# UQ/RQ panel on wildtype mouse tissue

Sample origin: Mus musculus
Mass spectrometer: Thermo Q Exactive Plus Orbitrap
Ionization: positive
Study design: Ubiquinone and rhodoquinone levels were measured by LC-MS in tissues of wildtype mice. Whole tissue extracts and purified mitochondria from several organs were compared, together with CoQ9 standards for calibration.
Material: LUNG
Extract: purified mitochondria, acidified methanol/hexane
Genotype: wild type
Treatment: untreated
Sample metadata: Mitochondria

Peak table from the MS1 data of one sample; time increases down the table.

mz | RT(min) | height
720.553 | 1.96 | 2.0e4
808.587 | 1.96 | 4.6e4
635.482 | 1.96 | 2.9e4
756.549 | 1.96 | 2.8e4
813.513 | 1.96 | 1.8e4
722.511 | 1.96 | 1.5e4
856.582 | 1.96 | 4.8e4
617.477 | 1.96 | 1.7e4
681.491 | 1.96 | 1.4e4
784.586 | 1.96 | 3.8e4
812.630 | 1.97 | 2.0e4
836.596 | 1.97 | 5.4e4
616.471 | 1.97 | 4.9e4
782.567 | 1.97 | 4.6e4
812.532 | 1.97 | 4.1e4
892.678 | 1.97 | 1.7e4
874.721 | 1.97 | 1.4e4
832.587 | 1.97 | 2.3e4
780.555 | 1.97 | 2.0e4
837.559 | 1.98 | 2.8e4
836.556 | 2.00 | 5.3e4
813.529 | 2.01 | 2.2e4
748.521 | 2.04 | 1.9e4
836.556 | 2.05 | 5.0e4
836.532 | 2.07 | 5.3e4
604.533 | 2.07 | 1.5e4
889.576 | 2.07 | 1.7e4
814.697 | 2.08 | 1.5e4
746.567 | 2.08 | 1.6e4
782.562 | 2.09 | 1.8e4
838.535 | 2.11 | 1.6e4
837.534 | 2.12 | 3.1e4
836.556 | 2.13 | 5.1e4
813.519 | 2.13 | 1.9e4
681.486 | 2.13 | 1.6e4
812.531 | 2.13 | 3.4e4
722.500 | 2.14 | 1.6e4
814.528 | 2.14 | 1.9e4
816.686 | 2.16 | 2.3e4
813.532 | 2.16 | 1.8e4
837.554 | 2.16 | 2.6e4
722.503 | 2.17 | 1.6e4
927.775 | 2.17 | 2.1e4
901.749 | 2.18 | 5.9e4
926.758 | 2.18 | 4.1e4
874.740 | 2.18 | 2.3e4
813.694 | 2.18 | 3.5e4
834.247 | 2.18 | 1.5e4
833.249 | 2.18 | 1.6e4
736.579 | 2.19 | 2.8e4
948.740 | 2.19 | 2.1e4
830.559 | 2.19 | 1.6e4
600.449 | 2.19 | 1.5e4
785.586 | 2.19 | 4.5e4
828.551 | 2.19 | 3.2e4
804.556 | 2.19 | 1.9e4
951.760 | 2.19 | 1.8e4
796.571 | 2.19 | 1.4e4
693.435 | 2.19 | 1.4e4
892.679 | 2.19 | 3.5e4
621.475 | 2.19 | 3.0e4
623.465 | 2.19 | 3.0e4
699.357 | 2.19 | 2.1e4
726.544 | 2.19 | 2.0e4
652.432 | 2.19 | 1.4e4
763.608 | 2.19 | 4.4e4
683.384 | 2.19 | 2.9e4
896.715 | 2.19 | 1.8e4
894.699 | 2.19 | 1.4e4
774.580 | 2.19 | 1.4e4
780.553 | 2.20 | 6.2e4
922.726 | 2.20 | 5.2e4
614.399 | 2.20 | 3.9e4
950.758 | 2.20 | 2.9e4
837.670 | 2.20 | 2.7e4
759.570 | 2.20 | 4.9e4
866.668 | 2.20 | 4.9e4
928.777 | 2.20 | 4.7e4
870.704 | 2.20 | 4.0e4
886.767 | 2.20 | 2.2e4
976.771 | 2.20 | 1.7e4
624.473 | 2.20 | 1.6e4
626.473 | 2.20 | 4.3e4
845.690 | 2.20 | 4.0e4
893.680 | 2.20 | 1.8e4
600.443 | 2.20 | 1.7e4
693.426 | 2.20 | 1.5e4
834.271 | 2.20 | 1.4e4
906.587 | 2.20 | 2.5e4
651.435 | 2.20 | 1.6e4
684.385 | 2.20 | 1.6e4
748.534 | 2.20 | 1.5e4
812.620 | 2.21 | 4.2e4
927.776 | 2.21 | 2.3e4
798.533 | 2.21 | 2.0e4
685.382 | 2.21 | 1.9e4
681.492 | 2.21 | 1.8e4
829.550 | 2.21 | 1.5e4
813.693 | 2.21 | 3.7e4
816.713 | 2.21 | 2.7e4
814.675 | 2.22 | 2.0e4
751.548 | 2.22 | 1.9e4
819.595 | 2.22 | 2.2e4
954.792 | 2.22 | 2.2e4
813.512 | 2.23 | 2.1e4
814.701 | 2.25 | 1.8e4
814.535 | 2.25 | 1.6e4
726.542 | 2.26 | 1.4e4
813.528 | 2.27 | 1.8e4
838.536 | 2.28 | 1.7e4
722.505 | 2.30 | 1.8e4
833.243 | 2.33 | 2.2e4
630.552 | 2.33 | 1.4e4
629.551 | 2.34 | 3.4e4
709.508 | 2.35 | 1.5e4
836.533 | 2.38 | 5.2e4
836.556 | 2.39 | 5.2e4
880.595 | 2.39 | 1.4e4
834.256 | 2.40 | 1.9e4
836.531 | 2.41 | 5.4e4
906.601 | 2.41 | 2.5e4
838.537 | 2.44 | 1.6e4
814.699 | 2.45 | 1.4e4
814.532 | 2.45 | 1.5e4
709.510 | 2.48 | 1.4e4
837.534 | 2.49 | 3.1e4
846.614 | 2.49 | 2.2e4
836.555 | 2.50 | 4.9e4
838.536 | 2.51 | 1.6e4
620.425 | 2.52 | 1.7e4
746.571 | 2.53 | 1.7e4
837.561 | 2.53 | 2.5e4
813.522 | 2.54 | 2.3e4
838.536 | 2.54 | 1.5e4
746.581 | 2.56 | 1.8e4
812.521 | 2.57 | 3.9e4
846.616 | 2.58 | 1.5e4
858.588 | 2.58 | 1.8e4
874.738 | 2.59 | 2.5e4
763.607 | 2.59 | 5.1e4
870.702 | 2.59 | 4.8e4
927.763 | 2.59 | 3.3e4
819.596 | 2.59 | 1.8e4
720.564 | 2.59 | 1.7e4
845.690 | 2.60 | 4.4e4
926.760 | 2.60 | 4.4e4
736.579 | 2.60 | 2.7e4
746.592 | 2.60 | 1.9e4
894.696 | 2.60 | 1.5e4
928.774 | 2.60 | 5.1e4
955.794 | 2.60 | 1.6e4
681.487 | 2.61 | 1.9e4
886.766 | 2.62 | 2.4e4
894.685 | 2.62 | 1.5e4
817.458 | 2.62 | 2.1e4
681.490 | 2.62 | 1.8e4
804.558 | 2.62 | 1.5e4
814.543 | 2.63 | 2.0e4
832.584 | 2.63 | 5.7e4
783.572 | 2.63 | 5.7e4
838.660 | 2.63 | 1.8e4
893.681 | 2.63 | 1.7e4
645.422 | 2.63 | 1.6e4
685.496 | 2.63 | 2.7e4
665.462 | 2.63 | 2.3e4
837.663 | 2.63 | 1.7e4
920.704 | 2.63 | 1.4e4
726.536 | 2.63 | 1.4e4
757.557 | 2.63 | 4.4e4
617.427 | 2.63 | 1.9e4
948.742 | 2.63 | 1.5e4
799.545 | 2.63 | 1.5e4
688.507 | 2.63 | 1.4e4
833.585 | 2.64 | 3.1e4
846.627 | 2.64 | 1.6e4
828.549 | 2.64 | 2.1e4
867.670 | 2.64 | 2.0e4
781.555 | 2.64 | 2.6e4
687.485 | 2.64 | 1.5e4
894.699 | 2.64 | 1.4e4
923.734 | 2.64 | 2.9e4
798.537 | 2.65 | 2.7e4
686.483 | 2.65 | 1.8e4
830.562 | 2.65 | 1.6e4
604.539 | 2.65 | 1.6e4
809.585 | 2.65 | 4.9e4
648.454 | 2.65 | 4.4e4
858.592 | 2.65 | 3.3e4
950.768 | 2.65 | 1.8e4
866.671 | 2.65 | 3.5e4
774.552 | 2.65 | 1.6e4
812.623 | 2.65 | 4.2e4
780.554 | 2.66 | 5.3e4
922.727 | 2.66 | 4.5e4
649.456 | 2.66 | 2.5e4
813.530 | 2.66 | 2.3e4
910.553 | 2.66 | 1.5e4
906.592 | 2.67 | 1.8e4
816.710 | 2.68 | 3.0e4
814.674 | 2.68 | 2.0e4
834.247 | 2.68 | 1.5e4
759.570 | 2.68 | 5.3e4
954.792 | 2.68 | 2.5e4
748.536 | 2.68 | 1.4e4
703.552 | 2.68 | 1.7e4
834.264 | 2.69 | 1.8e4
725.529 | 2.71 | 1.7e4
838.555 | 2.73 | 1.4e4
819.600 | 2.73 | 1.6e4
814.525 | 2.74 | 1.5e4
846.613 | 2.75 | 1.8e4
837.560 | 2.75 | 2.4e4
748.523 | 2.75 | 1.4e4
645.516 | 2.76 | 4.2e4
814.541 | 2.77 | 1.4e4
604.551 | 2.77 | 1.4e4
889.576 | 2.78 | 1.4e4
746.594 | 2.81 | 1.9e4
812.624 | 2.81 | 3.3e4
697.466 | 2.81 | 1.6e4
813.529 | 2.81 | 1.8e4
687.420 | 2.81 | 1.6e4
834.246 | 2.81 | 1.5e4
703.547 | 2.82 | 1.7e4
894.691 | 2.82 | 1.4e4
679.503 | 2.82 | 1.7e4
820.613 | 2.82 | 1.4e4
814.677 | 2.83 | 1.8e4
703.556 | 2.83 | 1.7e4
951.759 | 2.83 | 1.7e4
887.761 | 2.83 | 1.6e4
807.573 | 2.83 | 3.9e4
812.642 | 2.84 | 5.0e4
871.712 | 2.84 | 2.5e4
874.741 | 2.84 | 2.3e4
819.607 | 2.84 | 1.5e4
719.554 | 2.84 | 1.6e4
796.569 | 2.84 | 1.6e4
651.525 | 2.85 | 2.6e4
723.494 | 2.85 | 2.0e4
872.560 | 2.85 | 1.4e4
619.442 | 2.85 | 1.4e4
722.495 | 2.85 | 2.1e4
824.553 | 2.85 | 1.4e4
833.589 | 2.86 | 5.7e4
828.552 | 2.86 | 4.2e4
798.535 | 2.86 | 3.8e4
976.774 | 2.86 | 2.6e4
839.662 | 2.86 | 1.5e4
805.561 | 2.86 | 1.4e4
892.680 | 2.86 | 4.7e4
608.491 | 2.86 | 2.9e4
660.471 | 2.86 | 1.8e4
703.396 | 2.86 | 1.7e4
812.616 | 2.86 | 4.3e4
950.757 | 2.86 | 4.3e4
603.454 | 2.86 | 3.9e4
655.467 | 2.86 | 2.0e4
934.723 | 2.86 | 1.7e4
725.544 | 2.86 | 1.5e4
687.415 | 2.86 | 3.1e4
709.519 | 2.86 | 2.3e4
817.463 | 2.86 | 2.3e4
846.603 | 2.86 | 1.7e4
698.481 | 2.86 | 1.6e4
974.755 | 2.86 | 1.5e4
948.743 | 2.87 | 4.0e4
830.559 | 2.87 | 2.6e4
669.459 | 2.87 | 2.5e4
896.713 | 2.87 | 2.4e4
908.757 | 2.87 | 2.3e4
723.495 | 2.87 | 2.2e4
840.554 | 2.87 | 1.9e4
874.745 | 2.87 | 1.9e4
742.558 | 2.87 | 1.7e4
635.475 | 2.87 | 1.5e4
674.538 | 2.87 | 1.4e4
924.737 | 2.87 | 3.2e4
607.487 | 2.87 | 6.1e4
837.670 | 2.87 | 5.1e4
860.616 | 2.87 | 2.0e4
619.438 | 2.87 | 1.7e4
618.434 | 2.87 | 1.7e4
649.522 | 2.87 | 5.5e4
814.528 | 2.87 | 2.3e4
906.582 | 2.88 | 1.5e4
859.600 | 2.88 | 2.6e4
829.558 | 2.88 | 2.1e4
839.652 | 2.88 | 1.7e4
816.554 | 2.88 | 1.5e4
650.515 | 2.88 | 5.1e4
867.668 | 2.88 | 4.3e4
631.504 | 2.88 | 4.2e4
659.456 | 2.88 | 2.9e4
868.684 | 2.88 | 2.3e4
703.393 | 2.88 | 1.9e4
685.424 | 2.88 | 1.4e4
977.772 | 2.88 | 1.4e4
609.491 | 2.88 | 1.4e4
785.587 | 2.89 | 5.6e4
781.553 | 2.89 | 4.5e4
894.697 | 2.89 | 2.3e4
774.534 | 2.89 | 2.2e4
681.498 | 2.89 | 2.1e4
696.493 | 2.89 | 1.9e4
912.763 | 2.89 | 1.5e4
923.729 | 2.89 | 5.3e4
951.764 | 2.89 | 2.5e4
730.552 | 2.89 | 1.9e4
933.710 | 2.89 | 1.7e4
697.469 | 2.90 | 3.0e4
804.556 | 2.90 | 2.7e4
833.438 | 2.90 | 2.0e4
893.685 | 2.90 | 3.4e4
949.748 | 2.90 | 2.3e4
714.468 | 2.90 | 1.7e4
704.526 | 2.90 | 1.6e4
751.546 | 2.90 | 1.6e4
902.752 | 2.91 | 3.0e4
813.674 | 2.91 | 2.9e4
886.763 | 2.91 | 2.6e4
660.472 | 2.91 | 1.6e4
872.715 | 2.91 | 1.4e4
874.739 | 2.91 | 2.5e4
720.559 | 2.92 | 1.6e4
679.514 | 2.92 | 1.4e4
746.583 | 2.93 | 1.8e4
812.624 | 2.93 | 3.1e4
720.567 | 2.94 | 1.5e4
746.575 | 2.95 | 1.8e4
813.520 | 2.95 | 1.9e4
886.766 | 2.96 | 1.4e4
837.556 | 2.96 | 2.4e4
814.527 | 2.98 | 1.4e4
836.556 | 2.98 | 5.2e4
888.569 | 2.98 | 2.9e4
709.510 | 2.98 | 1.4e4
906.601 | 3.00 | 2.2e4
819.596 | 3.07 | 2.0e4
709.515 | 3.20 | 1.4e4
813.532 | 3.22 | 1.8e4
746.570 | 3.32 | 1.6e4
812.536 | 3.36 | 2.9e4
889.576 | 3.37 | 1.6e4
834.254 | 3.39 | 2.0e4
838.540 | 3.41 | 1.6e4
812.511 | 3.42 | 2.9e4
761.219 | 3.43 | 1.7e4
812.537 | 3.52 | 2.9e4
819.590 | 3.53 | 1.5e4
836.532 | 3.62 | 5.0e4
814.697 | 3.66 | 1.5e4
888.566 | 3.80 | 2.2e4
700.574 | 3.81 | 1.7e4
837.534 | 3.82 | 3.3e4
606.554 | 3.86 | 2.6e4
818.591 | 3.89 | 4.7e4
731.559 | 3.90 | 1.7e4
842.666 | 3.91 | 1.5e4
813.671 | 3.92 | 6.3e4
950.759 | 3.92 | 5.1e4
978.790 | 3.92 | 3.3e4
828.544 | 3.92 | 3.2e4
894.700 | 3.92 | 3.2e4
941.796 | 3.92 | 3.0e4
976.775 | 3.92 | 2.8e4
634.542 | 3.92 | 2.4e4
898.745 | 3.92 | 2.3e4
952.774 | 3.93 | 6.0e4
838.645 | 3.93 | 5.7e4
872.722 | 3.93 | 4.6e4
914.768 | 3.93 | 4.3e4
884.756 | 3.93 | 4.3e4
868.690 | 3.93 | 3.6e4
948.742 | 3.93 | 3.3e4
940.778 | 3.93 | 3.2e4
848.631 | 3.93 | 2.9e4
804.559 | 3.93 | 2.7e4
830.548 | 3.93 | 2.7e4
858.751 | 3.93 | 2.5e4
860.768 | 3.93 | 2.4e4
614.372 | 3.93 | 2.2e4
860.614 | 3.93 | 2.0e4
802.537 | 3.93 | 1.9e4
829.559 | 3.93 | 1.8e4
834.250 | 3.93 | 1.7e4
831.566 | 3.93 | 1.7e4
652.543 | 3.93 | 1.7e4
936.741 | 3.93 | 1.6e4
747.597 | 3.93 | 1.5e4
654.542 | 3.93 | 1.5e4
693.530 | 3.93 | 1.4e4
727.538 | 3.93 | 1.4e4
899.733 | 3.93 | 1.4e4
751.551 | 3.95 | 3.2e4
820.619 | 3.95 | 2.7e4
862.640 | 3.95 | 2.6e4
798.535 | 3.95 | 2.6e4
912.778 | 3.95 | 2.4e4
858.722 | 3.95 | 2.0e4
